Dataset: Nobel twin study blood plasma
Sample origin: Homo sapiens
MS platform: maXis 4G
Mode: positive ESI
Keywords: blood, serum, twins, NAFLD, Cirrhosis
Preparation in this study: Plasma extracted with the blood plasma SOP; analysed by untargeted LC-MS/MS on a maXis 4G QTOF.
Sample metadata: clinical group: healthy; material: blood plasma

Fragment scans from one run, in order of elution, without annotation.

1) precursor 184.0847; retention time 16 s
(125.0144, 699);(143.0229, 49);(184.0852, 999)

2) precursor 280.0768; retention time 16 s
(86.0909, 75);(104.1006, 279);(162.0388, 74);(164.0201, 45);(166.0731, 30);(221.0066, 663);(222.0088, 43);(262.1200, 62);(280.0776, 999)

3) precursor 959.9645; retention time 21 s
(138.9028, 117);(155.0832, 130);(169.0974, 133);(176.0650, 148);(192.0383, 117);(201.9573, 111);(203.0557, 401);(226.0412, 139);(256.8204, 154);(267.0574, 126);(290.9231, 114);(302.1187, 139);(304.9223, 126);(331.9190, 120);(358.0053, 111);(370.7486, 130);(383.1075, 111);(422.0207, 126);(494.8347, 117);(507.1481, 126);(634.9410, 111);(644.8608, 126);(657.7283, 117);(690.8716, 166);(797.8337, 120);(798.2928, 120);(921.9958, 521);(959.9730, 999)

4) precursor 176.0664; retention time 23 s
(84.9601, 70);(100.9895, 117);(112.0849, 49);(113.0668, 100);(116.0687, 102);(121.0324, 73);(123.0197, 92);(124.9892, 56);(129.0192, 61);(129.0391, 66);(132.0006, 51);(138.9997, 83);(142.0416, 87);(146.0346, 109);(148.9921, 92);(159.0811, 202);(168.9821, 109);(176.0660, 999)

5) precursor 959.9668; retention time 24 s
(176.0663, 210);(203.0555, 414);(209.9883, 110);(219.0209, 166);(221.0126, 97);(226.0461, 148);(226.9142, 126);(227.9274, 102);(229.9194, 124);(234.0368, 99);(252.9756, 132);(329.8845, 102);(337.9385, 124);(369.9020, 113);(400.0461, 94);(409.9629, 137);(413.9333, 107);(436.8561, 97);(542.9786, 99);(599.9755, 185);(661.7764, 126);(712.9552, 102);(747.9885, 99);(755.5350, 148);(819.8220, 99);(894.7005, 118);(922.0047, 392);(959.9714, 999)

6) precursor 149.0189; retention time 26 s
(80.9922, 90);(88.9486, 151);(102.0526, 151);(104.0327, 83);(104.0533, 252);(104.9936, 112);(131.0481, 198);(131.0849, 108);(131.9325, 83);(133.0317, 314);(149.0195, 999)

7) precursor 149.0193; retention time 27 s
(80.9476, 214);(84.9606, 105);(102.0706, 95);(102.0885, 166);(105.0567, 74);(116.9746, 55);(120.0525, 250);(126.9613, 74);(130.0876, 87);(131.0508, 105);(133.0340, 100);(149.0193, 999)

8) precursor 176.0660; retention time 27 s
(84.9596, 46);(88.9695, 60);(106.9936, 58);(116.0718, 79);(125.9889, 100);(129.0168, 156);(130.0957, 77);(131.0402, 25);(133.9258, 65);(138.9943, 46);(147.0095, 77);(151.9384, 106);(158.0041, 75);(158.9698, 42);(159.0760, 58);(176.0680, 999)

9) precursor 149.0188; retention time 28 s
(75.0244, 48);(91.0393, 101);(102.0533, 122);(102.0923, 61);(104.0515, 103);(116.9727, 72);(121.0494, 90);(129.9392, 66);(130.0881, 109);(133.0310, 90);(134.0342, 80);(149.0199, 999)

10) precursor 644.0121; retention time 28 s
(99.8903, 88);(158.9991, 95);(176.0612, 132);(203.0564, 117);(205.0275, 81);(205.0606, 81);(242.9220, 151);(266.0018, 81);(272.9474, 95);(277.9090, 90);(324.8899, 159);(358.8615, 81);(383.1042, 83);(402.9992, 88);(426.0176, 81);(427.9028, 83);(454.0748, 122);(471.0244, 88);(474.0905, 125);(497.9052, 83);(499.9853, 103);(509.1838, 100);(539.1346, 85);(551.9617, 105);(557.9182, 98);(572.9895, 105);(575.9647, 83);(644.0112, 999)

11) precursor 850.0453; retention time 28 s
(203.0510, 160);(229.9202, 73);(234.9869, 89);(245.9367, 102);(266.9244, 95);(283.9655, 84);(299.9280, 77);(317.9352, 80);(319.9281, 104);(354.9163, 91);(375.0337, 109);(383.1158, 75);(431.9678, 109);(446.9693, 91);(457.9299, 82);(477.9098, 80);(504.7990, 80);(523.9559, 84);(553.0255, 75);(556.9046, 84);(669.7573, 82);(675.9791, 75);(693.9953, 89);(807.9058, 89);(807.9978, 999);(809.0024, 144);(809.9932, 135);(850.0537, 100)

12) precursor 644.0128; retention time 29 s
(154.0850, 86);(164.9263, 84);(184.9867, 77);(203.0523, 70);(204.0669, 84);(233.0854, 96);(238.9540, 100);(263.9174, 72);(264.9236, 84);(266.0171, 86);(281.0654, 128);(285.1754, 70);(307.1377, 75);(347.9623, 91);(351.8961, 107);(361.0714, 100);(362.0690, 72);(378.0835, 75);(382.0681, 105);(404.0204, 86);(404.9004, 72);(523.9536, 79);(524.9020, 86);(542.1268, 84);(546.9336, 93);(555.8898, 77);(584.1163, 72);(644.0071, 999)

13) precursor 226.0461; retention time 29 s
(96.0458, 98);(111.9837, 88);(130.0486, 71);(132.1040, 98);(133.1003, 102);(139.0515, 88);(164.9244, 78);(165.0562, 98);(166.0697, 95);(184.9957, 75);(185.9480, 119);(197.0110, 108);(201.9831, 58);(208.9722, 122);(226.0446, 999)

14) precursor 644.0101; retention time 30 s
(149.0208, 135);(176.0667, 187);(187.0618, 126);(204.0606, 148);(219.0320, 90);(224.9103, 106);(226.0446, 113);(226.9790, 106);(227.0174, 110);(228.0498, 119);(232.8632, 129);(242.9439, 113);(243.0213, 158);(280.9657, 113);(312.0272, 113);(313.0660, 119);(339.7912, 84);(378.8440, 100);(379.0405, 100);(389.0962, 122);(423.0980, 103);(475.9737, 90);(500.7628, 103);(508.8907, 97);(514.0580, 116);(541.1203, 87);(551.9515, 90);(644.0076, 999)

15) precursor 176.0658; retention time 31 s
(84.9578, 124);(99.0213, 234);(99.9343, 104);(102.9740, 55);(107.9038, 114);(108.0309, 104);(113.0622, 218);(116.0739, 153);(130.0231, 117);(130.0966, 130);(133.9298, 49);(142.0389, 104);(147.0266, 169);(149.0118, 130);(156.9850, 75);(158.0004, 156);(159.1040, 104);(163.1635, 81);(176.0685, 999)

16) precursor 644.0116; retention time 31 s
(154.0823, 108);(164.9176, 102);(176.0669, 174);(177.0687, 137);(184.9792, 80);(203.0511, 94);(204.0652, 134);(220.0298, 71);(222.8815, 105);(226.0360, 131);(317.0362, 120);(330.0965, 83);(346.0758, 85);(355.1282, 91);(362.0157, 128);(387.0702, 97);(453.0511, 71);(464.9544, 83);(487.0583, 145);(505.8277, 83);(510.1985, 100);(513.1463, 137);(514.9929, 85);(591.0565, 85);(612.1292, 77);(616.9714, 91);(619.1647, 91);(644.0138, 999)

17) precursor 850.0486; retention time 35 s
(135.0029, 75);(164.9618, 82);(175.1274, 93);(176.0662, 123);(203.0519, 98);(216.9544, 77);(218.9752, 84);(228.0594, 107);(237.1915, 129);(245.9462, 109);(256.9658, 79);(297.9218, 102);(319.9365, 134);(339.9387, 79);(349.9760, 91);(492.0974, 102);(543.9615, 143);(574.0188, 86);(583.8458, 104);(637.0056, 129);(656.1005, 86);(675.9692, 104);(695.9943, 89);(698.2534, 100);(711.4808, 82);(808.0065, 999);(809.0015, 234);(850.0535, 198)

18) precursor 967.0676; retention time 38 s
(172.8868, 67);(177.0651, 69);(203.0504, 213);(210.0728, 73);(245.9425, 71);(248.9219, 91);(250.9118, 180);(319.9307, 89);(339.9220, 109);(365.1961, 89);(370.9987, 87);(401.9629, 113);(402.8780, 73);(433.9356, 84);(453.9472, 200);(473.9281, 69);(513.9604, 95);(565.9568, 69);(575.8545, 80);(653.7828, 75);(677.9774, 91);(718.8806, 71);(768.8113, 120);(782.2410, 71);(789.9810, 200);(892.0549, 78);(922.0117, 999);(923.0168, 375)

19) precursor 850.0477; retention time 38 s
(80.9489, 61);(203.0489, 123);(228.8584, 106);(243.9559, 86);(245.9541, 67);(250.0460, 76);(279.9235, 61);(318.9141, 78);(324.9148, 61);(332.0526, 84);(385.9800, 69);(398.8473, 69);(406.9907, 61);(451.9993, 59);(489.9177, 74);(490.0436, 74);(512.9188, 76);(535.8806, 67);(544.9703, 80);(563.9692, 61);(655.3626, 63);(675.9694, 65);(703.8862, 59);(780.9373, 61);(807.8705, 76);(807.9924, 999);(809.0194, 80);(850.0542, 88)

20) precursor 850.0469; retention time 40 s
(185.9493, 97);(232.9212, 62);(237.0292, 73);(250.9118, 62);(267.0255, 73);(282.0711, 77);(288.9259, 79);(299.9387, 68);(339.9655, 89);(348.8972, 77);(359.9462, 133);(364.0337, 87);(388.9971, 81);(389.9396, 73);(406.9773, 73);(472.9583, 62);(480.0032, 64);(483.9626, 85);(613.6923, 70);(636.1179, 79);(656.9972, 62);(723.0087, 62);(743.0212, 87);(808.0040, 999);(808.9610, 79);(809.0082, 205);(836.3734, 64);(850.0527, 166)

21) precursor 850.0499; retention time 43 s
(134.9997, 112);(167.9422, 90);(171.9956, 90);(176.0665, 96);(203.0488, 93);(210.0601, 147);(227.9207, 96);(234.9688, 93);(256.9702, 96);(257.9664, 96);(295.1541, 147);(297.9324, 183);(313.9548, 172);(332.7716, 101);(337.9380, 126);(412.9388, 101);(488.5507, 101);(497.9713, 128);(543.9479, 98);(563.9731, 104);(654.0264, 115);(693.9926, 199);(695.9913, 104);(706.3495, 126);(717.9713, 109);(808.0007, 999);(809.0076, 145);(850.0483, 93)

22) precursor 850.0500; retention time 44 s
(185.9533, 67);(196.9449, 69);(203.0541, 168);(226.9099, 54);(227.9263, 157);(232.9191, 113);(248.9109, 67);(297.9275, 57);(299.9287, 105);(357.9343, 59);(358.9313, 85);(359.9432, 61);(386.9756, 83);(391.9403, 61);(516.7504, 69);(530.0203, 59);(551.1046, 61);(563.9527, 71);(583.9609, 65);(593.0350, 71);(643.8934, 57);(675.9879, 103);(684.8431, 61);(695.9747, 63);(740.8514, 111);(807.9982, 999);(809.0012, 61);(850.0491, 137)

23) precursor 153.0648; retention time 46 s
(93.0340, 210);(113.9647, 75);(125.0026, 78);(125.0620, 199);(131.9827, 129);(134.0614, 86);(134.9408, 83);(134.9903, 86);(135.1162, 89);(136.0403, 86);(137.0476, 65);(143.0545, 86);(153.0631, 999)

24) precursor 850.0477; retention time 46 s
(89.0608, 120);(203.0520, 88);(222.0553, 62);(226.0488, 58);(245.9352, 65);(246.9196, 108);(248.0235, 58);(299.9250, 78);(320.9247, 67);(343.9734, 82);(348.8862, 58);(391.9386, 77);(392.8854, 60);(447.9653, 73);(462.1212, 73);(463.0024, 80);(472.9646, 53);(518.8190, 70);(569.8241, 62);(675.9800, 68);(686.2550, 78);(700.0153, 65);(767.9844, 57);(807.9512, 145);(808.0058, 999);(808.9954, 175);(810.3665, 63);(850.0405, 362)

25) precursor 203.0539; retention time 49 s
(83.0211, 101);(84.9582, 568);(97.9722, 122);(113.9660, 85);(117.0704, 87);(118.9427, 415);(119.9480, 97);(132.9991, 66);(136.9511, 384);(141.9579, 167);(145.0600, 92);(148.9629, 73);(159.9466, 94);(159.9696, 599);(160.9715, 97);(160.9964, 92);(161.0110, 97);(163.0224, 122);(163.9410, 78);(167.1027, 85);(170.0706, 61);(174.9741, 75);(178.9685, 120);(178.9978, 165);(187.0042, 78);(195.0290, 97);(197.0319, 75);(203.0501, 999)

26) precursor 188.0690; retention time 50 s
(81.0037, 127);(85.9609, 88);(105.9356, 119);(127.0214, 131);(128.0688, 154);(141.9636, 69);(144.9638, 138);(144.9812, 150);(153.1259, 115);(159.9666, 108);(161.0465, 127);(165.0141, 161);(169.1194, 131);(173.0869, 115);(188.0683, 999)

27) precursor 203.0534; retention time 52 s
(84.9589, 264);(85.0658, 95);(89.9417, 95);(97.9735, 126);(98.9720, 112);(100.9303, 109);(113.9637, 157);(118.9423, 311);(123.0241, 112);(136.9564, 205);(141.9580, 415);(145.0640, 143);(146.0303, 109);(148.9745, 107);(156.1111, 93);(159.9683, 999);(161.0092, 213);(162.9138, 126);(163.0265, 283);(167.1058, 121);(178.9758, 115);(178.9981, 194);(180.0149, 135);(181.0390, 123);(184.9622, 101);(196.9927, 107);(197.0121, 98);(203.0544, 575)

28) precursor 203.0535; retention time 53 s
(84.9593, 534);(90.9519, 115);(97.9684, 289);(98.9897, 101);(100.9316, 177);(102.9764, 159);(106.9928, 155);(113.9617, 227);(114.9854, 115);(118.9419, 328);(126.9897, 123);(134.9760, 105);(136.9548, 263);(141.9578, 999);(142.9810, 209);(143.9625, 105);(158.0604, 123);(158.1203, 198);(159.9712, 974);(160.9975, 170);(161.0123, 170);(162.0089, 321);(162.9874, 130);(167.1179, 137);(176.9839, 155);(178.9992, 252);(180.0005, 148);(203.0563, 151)

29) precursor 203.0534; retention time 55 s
(84.9586, 271);(98.0959, 190);(100.9306, 201);(102.9697, 135);(104.0666, 117);(113.9653, 315);(115.9785, 121);(116.9739, 106);(118.9413, 541);(125.9961, 132);(131.9760, 121);(136.9561, 333);(141.9077, 139);(141.9581, 999);(143.0038, 150);(144.0626, 135);(159.9704, 512);(160.9869, 344);(162.0116, 135);(163.0023, 110);(176.9278, 143);(178.0022, 187);(178.9754, 124);(179.0322, 135);(179.9811, 117);(181.0373, 132);(185.1593, 110);(186.9556, 124)

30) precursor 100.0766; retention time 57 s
(81.0699, 92);(96.9904, 78);(100.0744, 999)

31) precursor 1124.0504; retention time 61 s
(120.0415, 62);(136.0748, 76);(146.0581, 85);(159.9566, 78);(163.0860, 69);(166.0856, 116);(167.9382, 83);(174.0566, 135);(203.0544, 999);(204.0491, 97);(205.0516, 76);(209.0891, 178);(209.1128, 112);(210.0523, 88);(210.0847, 119);(224.0501, 76);(391.9329, 74);(554.0718, 109);(578.1611, 62);(679.7189, 64);(715.0522, 71);(737.8922, 78);(843.1298, 62);(845.0612, 85);(943.9925, 710);(944.7674, 69);(944.9852, 109);(1039.9924, 114)

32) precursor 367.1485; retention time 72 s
(84.0449, 176);(135.1199, 165);(140.0673, 165);(167.0554, 161);(170.0686, 219);(175.1347, 172);(177.1404, 145);(182.0604, 212);(182.0836, 145);(183.0906, 282);(188.0717, 161);(206.1001, 145);(208.0780, 172);(230.0782, 384);(241.0416, 157);(247.1066, 533);(248.0627, 145);(254.0911, 168);(261.0746, 157);(272.0144, 180);(273.0088, 141);(275.0916, 137);(276.1352, 153);(285.0915, 172);(290.9841, 137);(307.2071, 137);(331.1218, 251);(367.1483, 999)

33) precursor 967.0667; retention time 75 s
(155.9857, 100);(172.0955, 100);(172.9882, 110);(196.1147, 88);(218.9655, 207);(245.9317, 91);(246.9284, 113);(319.9315, 125);(328.1396, 94);(433.7892, 94);(436.9987, 85);(441.9838, 85);(452.9686, 100);(480.9738, 85);(494.0089, 128);(624.9138, 97);(629.9664, 113);(635.9487, 85);(668.8487, 88);(716.9112, 100);(806.6665, 94);(850.9755, 94);(921.8659, 91);(922.0051, 999);(923.0054, 137);(924.0283, 97);(925.7180, 100);(942.7880, 94)

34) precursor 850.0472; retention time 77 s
(149.9469, 79);(173.0112, 73);(175.9880, 166);(185.9474, 94);(218.9682, 117);(229.9200, 115);(245.9378, 213);(247.1835, 73);(287.8416, 96);(299.9288, 117);(314.0500, 83);(329.8710, 92);(375.9215, 79);(431.9446, 115);(461.0085, 73);(479.8602, 132);(498.0091, 98);(508.4386, 115);(563.9869, 79);(655.9727, 132);(678.8826, 85);(688.0658, 81);(689.0267, 92);(774.6742, 92);(807.9976, 999);(809.0059, 386);(847.2255, 79);(850.0457, 263)

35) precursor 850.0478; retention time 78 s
(175.9867, 53);(230.9218, 142);(248.9148, 63);(284.0349, 63);(310.9880, 67);(318.9403, 53);(327.9821, 50);(349.0496, 75);(354.9524, 53);(359.9438, 111);(371.0141, 50);(390.9749, 52);(406.4202, 67);(406.9793, 47);(504.1936, 63);(512.3907, 52);(524.9528, 49);(552.0060, 52);(619.0076, 46);(622.9428, 53);(658.8824, 46);(675.9940, 52);(676.9879, 50);(677.9892, 66);(807.9957, 999);(809.0025, 110);(826.8175, 69);(850.0573, 238)

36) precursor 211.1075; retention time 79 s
(83.0199, 83);(105.0375, 97);(109.0575, 72);(125.9822, 89);(126.9981, 83);(128.0234, 89);(131.9293, 77);(136.1174, 94);(151.0395, 111);(172.9768, 91);(186.9601, 89);(187.1277, 72);(192.1099, 86);(211.1070, 999)

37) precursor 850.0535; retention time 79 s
(139.0490, 82);(173.9934, 74);(183.9519, 72);(215.0903, 82);(218.9668, 66);(228.9050, 68);(236.9596, 58);(242.1012, 62);(245.9403, 62);(273.9950, 86);(309.9755, 56);(318.8474, 110);(411.9781, 58);(492.0047, 72);(503.0999, 70);(543.9624, 66);(548.0775, 68);(565.4435, 62);(586.9625, 70);(587.8589, 72);(615.4963, 66);(675.9800, 110);(745.0444, 58);(757.4629, 70);(808.0044, 999);(809.0062, 162);(848.0428, 62);(850.0507, 396)

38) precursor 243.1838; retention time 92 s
(81.0730, 50);(84.0802, 32);(85.0707, 41);(102.0905, 449);(113.0249, 32);(119.0512, 32);(123.1151, 102);(124.1181, 45);(128.1069, 32);(129.9824, 41);(131.9684, 31);(157.0572, 33);(158.9645, 31);(159.9675, 32);(169.9611, 40);(175.0340, 32);(181.0937, 36);(184.0977, 32);(185.9874, 73);(191.0224, 55);(193.1382, 180);(194.1406, 42);(201.0060, 37);(202.1113, 49);(203.0598, 32);(215.1542, 40);(225.1438, 41);(243.1834, 999)

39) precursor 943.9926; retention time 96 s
(175.0374, 266);(176.0375, 86);(220.0855, 89);(269.0266, 98);(279.0312, 110);(402.9289, 89);(426.7470, 95);(427.0317, 116);(428.9803, 122);(473.1111, 98);(478.0164, 86);(483.8531, 95);(532.7191, 137);(532.9360, 89);(536.1118, 95);(536.1348, 98);(538.9116, 119);(573.6298, 113);(588.0657, 147);(593.8189, 116);(635.1760, 110);(659.0716, 89);(686.1066, 150);(738.8514, 98);(776.1442, 98);(854.0627, 98);(876.2881, 104);(943.9935, 999)

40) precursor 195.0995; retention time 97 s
(89.0480, 92);(95.0521, 84);(105.0616, 119);(109.0633, 68);(131.0350, 179);(135.0412, 103);(138.0688, 185);(139.0405, 73);(141.0287, 90);(142.9786, 111);(143.0390, 122);(153.0558, 73);(153.0753, 100);(155.0677, 76);(195.1016, 999)

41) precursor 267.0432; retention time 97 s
(84.9379, 86);(88.9313, 156);(90.9459, 124);(95.0849, 82);(97.9693, 198);(111.9833, 130);(113.9644, 462);(115.9686, 84);(130.9635, 172);(131.9761, 318);(132.9404, 74);(136.0757, 84);(141.9966, 98);(147.9731, 98);(151.0602, 76);(165.9900, 92);(170.0233, 92);(171.9836, 72);(172.0084, 146);(223.0760, 98);(226.0169, 108);(228.1348, 92);(239.0934, 78);(244.0320, 999);(245.0298, 302);(247.0739, 82);(263.0479, 106);(265.1935, 76)

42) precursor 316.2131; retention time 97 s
(106.9788, 298);(113.9629, 226);(114.0535, 218);(115.1079, 218);(139.9988, 363);(153.1273, 379);(157.0763, 314);(159.0629, 403);(176.0896, 846);(179.0621, 201);(194.0716, 226);(210.0885, 226);(215.0262, 234);(216.1281, 999);(217.1233, 379);(233.0349, 677);(240.1251, 266);(243.0846, 250);(244.0271, 266);(251.0370, 387);(251.0862, 298);(257.1120, 258);(259.1066, 258);(263.1135, 306);(270.1434, 218);(275.0789, 314);(283.1841, 258);(291.1128, 338)

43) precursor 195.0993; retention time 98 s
(82.9323, 72);(83.9308, 56);(101.0594, 99);(131.9547, 116);(135.0479, 67);(135.0687, 74);(138.0626, 58);(139.0702, 121);(153.0535, 65);(158.9737, 78);(167.1066, 74);(176.1072, 63);(176.8883, 81);(176.9716, 29);(191.0013, 76);(195.0972, 999)

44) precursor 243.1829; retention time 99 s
(85.0299, 140);(95.9729, 104);(102.0899, 585);(106.9654, 149);(112.9903, 97);(113.9623, 104);(116.9652, 110);(123.1162, 198);(123.9880, 131);(131.9726, 122);(146.0602, 104);(148.9926, 143);(156.0766, 110);(157.0457, 225);(158.9734, 113);(159.9700, 161);(165.0509, 110);(167.0724, 113);(168.0655, 113);(175.0610, 143);(185.0811, 448);(185.9859, 268);(186.9880, 216);(188.0686, 146);(201.0022, 104);(201.0775, 119);(224.0784, 168);(243.1843, 999)

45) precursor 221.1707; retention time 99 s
(81.0684, 85);(102.0938, 47);(123.1178, 257);(140.1426, 223);(146.0643, 100);(152.9829, 62);(153.0563, 25);(158.0859, 74);(159.9711, 72);(180.9518, 57);(186.1203, 68);(187.0784, 76);(201.1094, 70);(205.0131, 100);(221.1713, 999)

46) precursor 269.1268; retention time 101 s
(81.0707, 109);(85.0309, 134);(103.0374, 163);(114.9651, 96);(120.9917, 209);(124.1181, 130);(138.9639, 125);(138.9823, 50);(140.0044, 176);(153.0111, 109);(165.0691, 121);(174.9744, 59);(182.0555, 276);(183.0581, 155);(192.1004, 192);(209.1158, 201);(210.0554, 999);(210.9246, 121);(211.0566, 117);(211.0941, 167);(224.1014, 196);(231.0156, 146);(235.1764, 142);(237.1005, 84);(247.0601, 150);(251.1904, 159);(252.0321, 88)

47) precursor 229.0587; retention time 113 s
(109.0678, 97);(116.0647, 100);(118.9388, 73);(120.8635, 89);(127.9844, 92);(135.0709, 121);(139.0924, 83);(180.1016, 54);(181.0978, 474);(182.0888, 94);(186.0388, 78);(186.9636, 100);(189.0067, 102);(194.0916, 127);(202.0123, 83);(205.0220, 108);(211.0062, 59);(224.9540, 121);(226.9505, 92);(227.2023, 65);(229.0585, 999)

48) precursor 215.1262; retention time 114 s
(93.0675, 55);(107.0855, 77);(126.0341, 87);(133.0442, 120);(147.0550, 82);(153.0012, 82);(170.0523, 62);(171.1000, 120);(184.1062, 145);(184.1238, 100);(195.9910, 77);(215.1248, 999)

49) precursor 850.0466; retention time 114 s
(147.0571, 61);(151.1010, 55);(165.9409, 44);(207.9264, 44);(232.9874, 377);(233.9916, 88);(245.9349, 82);(246.9203, 79);(277.9599, 47);(299.9260, 49);(335.0168, 43);(357.9506, 42);(378.0397, 44);(400.9397, 44);(411.9438, 57);(423.0663, 41);(431.9470, 83);(438.0298, 158);(442.9816, 149);(469.0096, 59);(489.9405, 58);(506.9538, 50);(666.0728, 43);(675.9955, 42);(700.8951, 42);(808.0002, 999);(808.9980, 141);(850.0460, 99)

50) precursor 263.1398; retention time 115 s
(111.0812, 815);(112.9913, 815);(130.0508, 868);(141.9639, 657);(146.0660, 447);(150.9696, 947);(163.0085, 762);(166.0859, 710);(167.1105, 684);(201.0189, 578);(202.0904, 999);(206.0207, 710);(226.9685, 842);(245.1276, 789);(246.1601, 973);(248.9954, 842)

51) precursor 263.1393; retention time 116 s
(84.0800, 125);(116.0671, 84);(118.0619, 87);(121.0288, 67);(145.0744, 116);(147.9849, 106);(149.0136, 103);(150.0994, 122);(189.1266, 96);(205.1997, 116);(212.9809, 122);(219.0599, 67);(219.1372, 90);(229.1266, 58);(232.0397, 183);(263.1433, 999)
